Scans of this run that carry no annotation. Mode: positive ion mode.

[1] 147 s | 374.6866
[84.036,98]; [84.072,90]; [102.048,124]; [104.046,87];
[129.095,87]; [147.108,119]; [167.076,618]; [185.088,296];
[215.083,124]; [217.130,169]; [233.092,542]; [244.162,999];
[245.146,125]; [245.163,125]

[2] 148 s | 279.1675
[84.036,36]; [86.088,363]; [87.091,34]; [103.047,56];
[120.074,999]; [121.077,90]; [132.094,26]; [166.080,142];
[233.162,20]; [279.166,116]

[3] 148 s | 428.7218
[84.036,294]; [86.089,346]; [128.101,272]; [139.116,449];
[148.055,453]; [155.075,386]; [167.114,314]; [186.119,570];
[195.109,999]; [215.135,868]; [247.107,367]; [272.156,298];
[284.120,483]; [397.204,317]

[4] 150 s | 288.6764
[83.053,52]; [86.088,220]; [95.052,45]; [110.064,999];
[111.068,62]; [116.064,575]; [117.066,50]; [138.061,36];
[178.128,224]; [179.132,34]; [223.152,407]; [224.153,45];
[251.147,376]; [252.151,49]

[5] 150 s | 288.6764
[86.088,331]; [110.064,999]; [111.066,50]; [116.064,988];
[117.066,53]; [138.060,36]; [161.104,35]; [178.130,185];
[179.132,21]; [211.141,27]; [223.152,387]; [224.155,54];
[251.148,541]; [252.150,69]

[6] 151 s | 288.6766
[83.051,31]; [86.088,250]; [95.052,39]; [110.064,999];
[111.066,63]; [116.063,711]; [117.069,38]; [161.105,48];
[178.129,234]; [183.143,49]; [223.152,391]; [224.155,53];
[251.147,412]; [252.151,67]

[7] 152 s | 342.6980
[86.088,925]; [87.047,73]; [102.049,74]; [133.054,244];
[185.161,156]; [213.084,484]; [213.156,71]; [214.146,159];
[215.135,366]; [229.151,80]; [230.110,504]; [243.131,999];
[244.132,103]; [340.185,62]

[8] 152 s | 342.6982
[86.088,999]; [118.078,149]; [133.056,215]; [185.159,156];
[197.127,230]; [213.084,456]; [213.155,134]; [214.087,67];
[214.146,114]; [215.135,401]; [229.152,95]; [230.110,361];
[243.130,900]; [244.133,66]

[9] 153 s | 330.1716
[102.048,150]; [120.074,238]; [130.043,78]; [143.111,339];
[148.055,279]; [171.108,180]; [194.123,81]; [217.129,468];
[218.133,71]; [227.101,95]; [245.111,999]; [246.119,92];
[268.161,309]; [316.166,78]

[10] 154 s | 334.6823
[86.088,332]; [125.064,94]; [141.097,118]; [156.096,110];
[167.076,176]; [184.103,92]; [195.074,59]; [201.120,999];
[202.121,83]; [212.100,551]; [229.116,87]; [229.152,519];
[230.155,82]; [309.148,63]

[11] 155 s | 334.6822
[86.088,541]; [88.030,117]; [115.079,82]; [141.096,92];
[156.094,105]; [167.078,222]; [183.108,89]; [184.102,92];
[195.072,143]; [201.119,999]; [202.124,89]; [212.101,534];
[229.151,468]; [309.147,94]

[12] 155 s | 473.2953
[86.088,742]; [87.092,39]; [102.047,44]; [211.136,37];
[215.135,315]; [216.138,50]; [229.153,115]; [231.166,626];
[243.130,999]; [244.135,80]; [342.196,72]; [356.215,269];
[360.207,75]; [455.285,45]

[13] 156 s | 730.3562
[86.088,39]; [120.073,41]; [129.095,78]; [130.077,37];
[147.107,103]; [167.076,81]; [217.129,105]; [229.151,23];
[230.109,26]; [244.162,250]; [245.164,26]; [514.285,53];
[728.402,36]; [730.355,999]

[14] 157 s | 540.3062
[86.088,219]; [141.097,58]; [155.112,95]; [183.108,117];
[183.145,80]; [200.134,488]; [211.140,55]; [215.135,999];
[216.138,110]; [228.131,182]; [308.193,91]; [409.239,65];
[417.738,85]; [418.240,58]

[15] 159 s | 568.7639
[86.088,414]; [127.082,289]; [141.097,296]; [155.075,362];
[186.120,999]; [201.117,330]; [214.114,388]; [230.111,324];
[284.123,556]; [312.153,219]; [397.203,251]; [413.220,424];
[413.723,216]; [496.269,159]

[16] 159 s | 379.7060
[84.035,206]; [102.047,533]; [118.080,999]; [120.074,333];
[143.112,607]; [171.108,477]; [199.103,258]; [217.130,694];
[227.100,536]; [229.114,294]; [245.125,650]; [268.163,469];
[326.168,219]; [344.180,511]

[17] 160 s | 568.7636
[86.086,698]; [116.063,349]; [120.072,376]; [127.081,460];
[155.077,478]; [186.120,999]; [201.114,281]; [214.114,528];
[230.109,992]; [231.109,291]; [266.152,369]; [284.124,390];
[312.152,464]; [413.219,715]

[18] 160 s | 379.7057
[84.036,363]; [102.048,573]; [118.079,999]; [120.073,528];
[141.096,173]; [143.112,685]; [171.109,478]; [199.104,370];
[217.129,951]; [227.099,660]; [229.115,395]; [245.125,952];
[268.162,631]; [344.180,892]

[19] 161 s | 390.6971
[112.080,165]; [118.083,201]; [122.011,185]; [143.110,999];
[171.107,649]; [212.098,193]; [243.129,173]; [244.124,169];
[269.123,218]; [285.115,193]; [330.189,242]; [344.182,322];
[366.162,338]; [382.163,346]

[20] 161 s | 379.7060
[84.036,311]; [102.047,616]; [118.079,999]; [120.074,339];
[143.113,584]; [171.108,420]; [183.109,240]; [199.103,369];
[217.130,915]; [227.099,586]; [229.118,228]; [245.124,940];
[268.162,637]; [344.179,747]

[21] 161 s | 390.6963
[84.038,461]; [102.050,913]; [116.070,442]; [118.080,519];
[120.074,577]; [143.110,999]; [166.081,490]; [171.108,394];
[183.140,490]; [211.137,384]; [212.100,509]; [229.151,394];
[274.121,423]; [344.184,461]

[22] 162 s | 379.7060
[102.046,496]; [118.081,999]; [120.073,456]; [143.113,491];
[171.111,268]; [199.109,261]; [217.130,752]; [227.099,389];
[245.121,447]; [268.161,524]; [316.171,170]; [326.166,221];
[344.179,578]; [378.202,447]

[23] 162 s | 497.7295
[86.086,70]; [88.030,68]; [101.064,63]; [116.063,999];
[120.072,123]; [136.070,357]; [185.051,94]; [229.151,131];
[231.057,91]; [234.125,61]; [248.083,127]; [261.121,85];
[310.143,80]; [358.130,67]

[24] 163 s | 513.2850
[84.036,116]; [86.088,68]; [101.062,71]; [120.075,238];
[126.048,80]; [171.144,376]; [195.109,104]; [199.141,161];
[217.130,198]; [227.097,78]; [245.110,999]; [246.113,165];
[342.179,155]; [455.263,155]

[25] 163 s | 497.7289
[86.088,175]; [88.031,75]; [101.063,60]; [116.064,999];
[119.041,64]; [120.072,72]; [133.054,63]; [136.070,311];
[184.070,117]; [185.054,72]; [229.154,62]; [233.127,155];
[261.114,59]; [478.190,82]

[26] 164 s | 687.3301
[86.088,122]; [120.073,185]; [157.095,96]; [167.077,187];
[185.087,117]; [189.083,136]; [207.108,146]; [212.097,132];
[217.078,347]; [229.151,999]; [230.113,101]; [230.156,89];
[288.115,145]; [440.248,265]

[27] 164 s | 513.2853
[86.088,60]; [101.063,53]; [120.074,117]; [126.049,53];
[171.144,305]; [195.109,55]; [199.139,160]; [217.128,110];
[245.110,999]; [246.115,85]; [342.178,60]; [427.274,49];
[455.266,134]; [472.291,56]

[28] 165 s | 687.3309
[84.034,158]; [86.089,304]; [120.070,185]; [171.074,164];
[215.137,179]; [217.128,137]; [229.150,999]; [230.108,383];
[243.126,139]; [245.113,140]; [286.168,148]; [440.243,260];
[455.287,223]; [685.359,177]

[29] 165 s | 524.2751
[98.054,126]; [116.066,228]; [120.075,189]; [171.148,192];
[199.139,357]; [217.126,159]; [229.150,211]; [277.113,159];
[323.170,151]; [376.681,206]; [425.207,999]; [425.709,911];
[426.208,129]; [474.746,135]

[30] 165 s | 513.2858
[86.087,182]; [120.074,244]; [126.051,85]; [169.126,130];
[171.144,323]; [199.138,123]; [217.132,116]; [227.100,183];
[229.151,146]; [245.111,999]; [246.112,112]; [342.175,163];
[344.180,200]; [455.260,151]

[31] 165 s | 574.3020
[84.037,187]; [86.087,235]; [110.063,317]; [116.064,999];
[120.075,211]; [187.105,381]; [188.104,207]; [211.144,164];
[215.098,127]; [229.151,155]; [300.132,136]; [326.202,211];
[451.720,138]; [571.279,138]

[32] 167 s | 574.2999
[84.071,107]; [86.085,138]; [87.090,109]; [110.063,128];
[116.064,695]; [120.070,185]; [187.100,270]; [199.138,160];
[215.100,121]; [229.152,181]; [326.196,128]; [474.742,999];
[475.241,745]; [475.746,322]

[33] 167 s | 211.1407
[86.088,102]; [98.051,75]; [114.083,29]; [126.124,44];
[128.025,39]; [153.059,39]; [154.069,67]; [166.120,33];
[169.091,28]; [172.946,30]; [184.146,46]; [211.141,999]

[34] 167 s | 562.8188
[118.080,402]; [120.074,567]; [126.047,232]; [171.145,523];
[199.103,512]; [199.139,510]; [217.129,566]; [227.099,632];
[245.126,415]; [292.161,228]; [340.691,206]; [342.183,338];
[344.179,999]; [455.259,265]

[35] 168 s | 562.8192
[84.035,186]; [118.079,357]; [120.074,403]; [171.144,586];
[199.103,398]; [199.142,471]; [217.129,615]; [227.100,526];
[245.125,426]; [292.163,273]; [326.168,196]; [342.182,446];
[344.179,999]; [427.268,183]

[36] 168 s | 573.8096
[86.088,88]; [110.063,65]; [116.062,153]; [120.074,143];
[167.111,61]; [171.138,113]; [195.105,55]; [199.141,137];
[205.096,50]; [211.137,71]; [231.065,48]; [474.742,999];
[475.243,838]; [475.741,214]

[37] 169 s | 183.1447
[95.006,64]; [112.949,72]; [113.957,72]; [131.967,96];
[139.104,59]; [141.954,152]; [147.087,72]; [156.106,98];
[156.132,999]; [157.135,156]; [159.965,220]; [161.099,166];
[179.976,53]; [183.143,371]

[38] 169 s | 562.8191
[118.081,474]; [120.075,648]; [171.145,622]; [199.102,383];
[199.140,385]; [217.128,350]; [227.099,639]; [245.119,263];
[292.162,336]; [342.176,257]; [344.179,999]; [345.180,243];
[405.210,286]; [455.270,233]

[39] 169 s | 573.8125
[116.063,199]; [120.073,402]; [139.118,411]; [140.120,229];
[156.060,177]; [181.096,195]; [195.105,320]; [215.136,195];
[229.174,195]; [292.079,203]; [319.177,195]; [474.744,999];
[475.242,925]; [505.242,190]

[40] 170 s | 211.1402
[84.951,41]; [86.086,159]; [138.127,45]; [143.987,28];
[148.108,50]; [149.937,37]; [150.059,57]; [155.148,45];
[166.116,46]; [183.097,30]; [183.141,128]; [194.113,32];
[205.035,68]; [211.139,999]

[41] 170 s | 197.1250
[85.018,74]; [98.052,40]; [102.940,47]; [115.948,53];
[124.104,40]; [141.124,34]; [154.066,132]; [156.012,32];
[169.139,64]; [180.096,23]; [194.994,57]; [197.124,999]

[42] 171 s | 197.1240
[98.051,252]; [100.070,62]; [101.074,64]; [123.104,51];
[124.104,45]; [132.013,86]; [153.055,66]; [154.068,62];
[155.118,45]; [169.129,41]; [171.149,68]; [175.066,58];
[183.010,73]; [197.125,999]

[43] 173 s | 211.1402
[84.952,36]; [86.089,198]; [98.054,44]; [112.985,46];
[154.065,129]; [167.027,46]; [182.094,55]; [183.012,54];
[183.146,123]; [193.100,40]; [194.120,99]; [209.060,54];
[209.094,38]; [211.141,999]

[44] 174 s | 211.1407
[86.088,135]; [99.053,84]; [136.067,40]; [153.051,38];
[154.069,208]; [183.012,54]; [183.107,70]; [183.142,89];
[207.016,78]; [211.141,999]

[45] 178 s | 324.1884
[137.066,438]; [151.120,208]; [155.009,89]; [164.090,93];
[173.106,97]; [179.078,97]; [179.115,316]; [192.066,89];
[235.079,93]; [264.035,104]; [289.098,89]; [315.068,100];
[316.670,97]; [324.188,999]

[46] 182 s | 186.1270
[75.017,114]; [76.999,141]; [93.029,177]; [100.056,132];
[107.047,191]; [114.098,159]; [145.098,250]; [163.110,999];
[164.072,136]; [164.121,114]; [167.119,150]; [181.120,182];
[183.046,182]; [186.126,164]

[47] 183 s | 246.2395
[88.067,22]; [106.080,34]; [115.937,28]; [120.073,27];
[144.074,26]; [154.066,29]; [162.051,26]; [170.035,25];
[181.092,55]; [185.040,22]; [191.103,38]; [228.226,81];
[229.228,24]; [246.241,999]

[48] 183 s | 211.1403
[84.950,132]; [86.090,160]; [98.052,122]; [98.080,51];
[114.079,58]; [129.063,71]; [138.122,76]; [139.121,64];
[147.030,107]; [165.133,74]; [170.949,56]; [183.140,178];
[193.140,58]; [211.140,999]

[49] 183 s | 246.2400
[90.996,87]; [106.078,127]; [120.033,57]; [120.069,115];
[136.028,90]; [154.073,52]; [165.035,57]; [167.105,61];
[191.091,66]; [192.998,57]; [195.016,54]; [208.998,52];
[219.987,61]; [246.238,999]

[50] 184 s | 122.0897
[79.044,93]; [103.047,37]; [104.050,30]; [105.039,41];
[105.063,999]; [106.066,187]; [112.031,58]; [113.957,44];
[113.986,23]; [122.091,262]

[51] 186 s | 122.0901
[79.008,28]; [79.046,117]; [99.935,32]; [105.063,999];
[106.065,53]; [122.088,167]

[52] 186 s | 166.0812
[84.071,44]; [84.950,320]; [93.064,89]; [102.962,47];
[103.046,158]; [120.074,999]; [121.076,138]; [123.008,71];
[125.980,76]; [133.960,47]; [139.117,114]; [156.058,47];
[162.023,47]; [166.082,202]

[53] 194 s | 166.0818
[84.950,148]; [102.039,33]; [120.074,999]; [121.079,44];
[124.049,52]; [125.981,125]; [138.120,44]; [139.116,92];
[140.121,46]; [143.990,106]; [149.055,104]; [149.956,62];
[161.997,83]; [166.081,375]

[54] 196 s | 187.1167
[85.092,90]; [109.059,116]; [127.089,94]; [128.946,105];
[128.982,105]; [144.073,86]; [144.983,101]; [145.097,188];
[152.165,128]; [153.091,90]; [163.056,101]; [165.071,131];
[181.120,94]; [187.117,999]

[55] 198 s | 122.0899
[105.003,35]; [105.062,999]; [106.065,146]; [116.978,26];
[122.091,399]

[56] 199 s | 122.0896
[79.045,59]; [103.048,22]; [105.029,25]; [105.063,999];
[106.066,215]; [116.994,25]; [122.089,298]

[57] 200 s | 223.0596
[97.983,263]; [135.035,241]; [141.936,285]; [168.082,318];
[190.994,296]; [191.996,329]; [192.057,274]; [196.969,604];
[198.950,263]; [207.027,560]; [207.051,285]; [208.034,340];
[209.004,373]; [223.063,999]

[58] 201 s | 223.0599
[100.939,152]; [160.030,169]; [165.047,146]; [177.127,187];
[178.962,269]; [182.983,216]; [190.997,146]; [194.113,175];
[196.973,263]; [199.063,181]; [209.013,432]; [209.935,181];
[216.985,169]; [223.058,999]

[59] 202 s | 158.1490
[81.061,60]; [90.009,81]; [97.981,69]; [102.084,144];
[112.008,56]; [115.950,125]; [118.056,88]; [133.028,60];
[134.055,113]; [143.037,66]; [151.970,63]; [158.149,999]

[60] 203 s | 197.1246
[98.055,49]; [100.068,79]; [123.073,73]; [125.109,115];
[127.079,103]; [136.051,67]; [145.038,70]; [154.070,173];
[154.117,67]; [165.127,91]; [169.129,67]; [169.163,67];
[184.086,70]; [197.123,999]

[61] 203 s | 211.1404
[86.087,100]; [90.895,50]; [98.051,126]; [114.083,81];
[122.074,43]; [149.012,36]; [151.006,43]; [156.072,55];
[167.007,54]; [172.959,66]; [182.113,48]; [183.135,76];
[193.124,38]; [211.140,999]

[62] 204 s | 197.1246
[106.912,54]; [107.089,36]; [109.089,27]; [121.072,56];
[126.122,54]; [133.961,56]; [150.005,56]; [150.988,81];
[153.060,83]; [154.067,169]; [156.978,52]; [169.125,156];
[195.078,56]; [197.126,999]

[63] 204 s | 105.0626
[79.045,111]; [103.049,150]; [105.063,999]

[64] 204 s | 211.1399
[86.085,132]; [98.051,188]; [114.079,75]; [149.930,105];
[154.066,72]; [170.936,48]; [182.073,75]; [183.144,84];
[206.966,69]; [209.131,84]; [211.142,999]

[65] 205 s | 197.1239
[121.097,58]; [124.110,61]; [137.092,78]; [141.132,101];
[154.071,78]; [154.961,55]; [155.070,71]; [163.084,71];
[169.131,197]; [180.101,146]; [182.085,66]; [186.990,61];
[192.975,63]; [197.125,999]

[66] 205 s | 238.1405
[79.045,82]; [108.070,82]; [110.967,90]; [136.107,329];
[137.110,82]; [146.994,132]; [148.066,350]; [178.097,169];
[178.119,501]; [179.089,49]; [179.124,296]; [191.046,156];
[211.135,115]; [238.144,999]

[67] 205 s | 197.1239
[83.066,56]; [84.949,95]; [100.068,90]; [113.980,42];
[124.106,48]; [146.990,76]; [154.069,132]; [154.969,45];
[155.078,126]; [169.127,227]; [197.124,999]

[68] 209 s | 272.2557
[176.030,79]; [189.002,57]; [215.021,54]; [227.063,68];
[230.241,54]; [231.014,63]; [241.088,66]; [254.219,184];
[254.245,999]; [255.255,109]; [263.030,59]; [267.084,57];
[269.999,111]; [272.255,607]

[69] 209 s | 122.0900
[79.046,134]; [95.041,31]; [103.045,28]; [105.010,21];
[105.040,75]; [105.062,999]; [106.063,74]; [122.090,263]

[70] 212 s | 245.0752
[84.036,48]; [98.052,37]; [120.068,38]; [147.074,44];
[150.957,44]; [153.010,36]; [176.052,38]; [192.878,40];
[200.075,44]; [205.030,38]; [228.093,57]; [235.131,51];
[235.148,40]; [245.075,999]

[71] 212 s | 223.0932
[84.952,23]; [121.024,39]; [149.017,999]; [150.023,111];
[151.023,30]; [167.030,61]; [169.041,22]; [177.052,284];
[178.057,35]; [191.064,21]; [213.046,25]

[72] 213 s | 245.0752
[120.075,89]; [125.064,63]; [139.981,52]; [147.114,32];
[154.062,30]; [158.050,46]; [174.018,33]; [181.099,80];
[197.011,47]; [198.104,33]; [221.071,33]; [228.172,40];
[230.136,37]; [245.075,999]

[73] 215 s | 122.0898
[77.030,26]; [103.042,26]; [104.037,25]; [105.062,999];
[106.065,100]; [107.028,22]; [122.090,315]

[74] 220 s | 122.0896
[79.054,37]; [90.942,28]; [105.062,999]; [106.064,106];
[119.023,37]; [122.091,155]

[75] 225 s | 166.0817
[84.950,284]; [102.037,37]; [102.964,41]; [103.047,81];
[107.046,33]; [113.096,33]; [120.074,999]; [121.058,35];
[124.080,40]; [131.041,45]; [149.074,41]; [152.051,35];
[154.056,45]; [166.080,199]

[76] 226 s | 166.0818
[84.950,263]; [102.959,93]; [103.044,48]; [111.013,60];
[120.073,999]; [125.984,108]; [139.116,84]; [148.072,54];
[149.042,90]; [149.995,69]; [161.998,48]; [162.024,105];
[166.084,236]

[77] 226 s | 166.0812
[83.935,85]; [84.950,486]; [90.050,85]; [102.955,57];
[103.048,172]; [115.995,70]; [120.076,999]; [122.079,55];
[127.992,70]; [131.039,60]; [136.919,80]; [146.020,87];
[149.056,47]; [160.025,60]

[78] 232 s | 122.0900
[103.050,21]; [105.062,999]; [106.067,129]; [115.934,28];
[122.089,148]

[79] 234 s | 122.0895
[79.046,77]; [81.027,36]; [103.030,32]; [105.031,42];
[105.062,999]; [106.066,103]; [108.952,34]; [113.955,24];
[122.090,199]

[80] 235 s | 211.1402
[82.936,44]; [84.040,45]; [86.088,126]; [98.051,63];
[114.087,63]; [125.106,50]; [127.975,45]; [138.087,50];
[147.919,45]; [176.980,59]; [187.080,57]; [200.052,59];
[201.007,52]; [211.141,999]

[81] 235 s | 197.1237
[85.059,71]; [93.014,114]; [118.907,90]; [122.101,54];
[124.105,71]; [127.079,62]; [149.007,62]; [153.053,62];
[153.094,62]; [154.075,204]; [154.984,114]; [169.128,87];
[192.992,84]; [197.126,999]

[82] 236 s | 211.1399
[86.088,120]; [98.055,61]; [103.960,33]; [114.082,65];
[138.124,35]; [154.063,40]; [155.150,44]; [161.008,28];
[168.094,30]; [174.009,37]; [183.142,101]; [199.019,31];
[200.035,36]; [211.139,999]

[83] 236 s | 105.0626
[75.002,121]; [79.046,215]; [96.045,94]; [103.048,107];
[105.061,999]

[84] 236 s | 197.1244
[96.041,59]; [100.065,62]; [108.069,62]; [121.098,51];
[136.982,103]; [146.041,77]; [154.071,185]; [155.077,75];
[179.038,95]; [179.075,57]; [197.125,999]

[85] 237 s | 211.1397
[84.950,31]; [86.087,88]; [98.053,134]; [138.119,47];
[146.953,37]; [154.069,106]; [159.028,51]; [183.145,170];
[184.155,42]; [187.100,37]; [193.005,32]; [193.957,38];
[197.126,33]; [211.141,999]

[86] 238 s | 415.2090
[85.023,36]; [87.035,56]; [107.079,95]; [111.036,34];
[119.079,999]; [120.082,116]; [129.047,40]; [135.077,162];
[147.058,38]; [245.067,43]; [274.057,29]; [281.142,47];
[297.079,35]; [322.008,32]

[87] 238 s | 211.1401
[86.086,119]; [122.027,53]; [130.994,60]; [138.086,37];
[138.123,41]; [151.013,62]; [153.859,39]; [154.065,83];
[155.070,55]; [183.014,41]; [183.144,46]; [185.171,53];
[186.007,76]; [211.141,999]

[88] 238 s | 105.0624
[79.042,124]; [81.024,46]; [103.047,121]; [105.062,999]

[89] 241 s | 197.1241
[79.046,68]; [98.052,103]; [119.950,88]; [133.960,53];
[137.042,58]; [141.131,55]; [144.025,55]; [151.976,65];
[154.065,116]; [169.124,50]; [176.071,63]; [178.100,60];
[193.007,96]; [197.122,999]

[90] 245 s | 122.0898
[79.044,29]; [103.047,100]; [105.063,999]; [106.066,96];
[122.088,315]

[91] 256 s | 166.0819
[84.952,169]; [102.962,159]; [103.045,70]; [118.066,53];
[120.074,999]; [121.077,156]; [125.079,70]; [125.980,77];
[139.119,60]; [143.984,48]; [149.047,101]; [151.015,87];
[164.045,77]; [166.080,419]

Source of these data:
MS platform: maXis
Sample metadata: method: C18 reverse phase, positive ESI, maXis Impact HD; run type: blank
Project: HMP cultures full set
